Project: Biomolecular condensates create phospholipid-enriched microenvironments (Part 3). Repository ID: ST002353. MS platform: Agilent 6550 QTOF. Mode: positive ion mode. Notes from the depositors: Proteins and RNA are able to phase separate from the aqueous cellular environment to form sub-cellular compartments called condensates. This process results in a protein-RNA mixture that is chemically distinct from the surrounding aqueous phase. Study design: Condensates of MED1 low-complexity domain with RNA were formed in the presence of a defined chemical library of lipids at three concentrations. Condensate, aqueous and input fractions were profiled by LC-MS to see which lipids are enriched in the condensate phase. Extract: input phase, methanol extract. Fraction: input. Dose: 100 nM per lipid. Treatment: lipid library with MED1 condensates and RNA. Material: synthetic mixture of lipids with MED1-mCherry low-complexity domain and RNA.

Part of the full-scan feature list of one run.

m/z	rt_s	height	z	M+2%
268.222	1637	1.0e4	-	-
269.202	1637	9.5e3	-	-
227.160	1638	3.0e4	-	-
179.107	1638	1.3e4	-	-
249.146	1638	1.1e4	-	-
371.260	1638	1.0e4	-	-
224.123	1639	3.2e4	-	-
285.164	1639	2.7e4	-	-
219.097	1639	1.9e4	-	-
177.121	1639	1.2e4	-	-
137.090	1639	1.1e4	-	-
267.225	1639	9.6e3	-	-
133.044	1639	9.1e3	-	-
267.188	1640	1.9e4	-	-
289.242	1640	1.5e4	-	-
201.082	1640	1.4e4	-	-
253.209	1640	1.2e4	-	-
111.075	1640	1.1e4	-	-
281.204	1640	1.0e4	-	-
327.208	1641	3.3e4	-	-
316.084	1641	3.1e4	-	-
227.201	1641	2.6e4	-	-
213.149	1641	2.4e4	-	-
333.168	1641	1.8e4	-	-
247.227	1641	1.7e4	-	-
358.224	1641	1.4e4	-	-
181.160	1641	1.1e4	-	-
232.156	1641	1.1e4	-	-
215.129	1642	4.0e4	-	-
285.171	1642	2.7e4	-	-
255.233	1642	2.1e4	-	-
270.207	1642	1.7e4	-	-
233.191	1642	1.4e4	-	-
215.164	1642	1.1e4	-	-
121.064	1642	9.5e3	-	-
303.270	1642	8.6e3	-	-
195.096	1643	3.5e4	-	-
213.143	1643	2.3e4	-	-
95.080	1643	2.0e4	-	-
155.101	1643	1.8e4	-	-
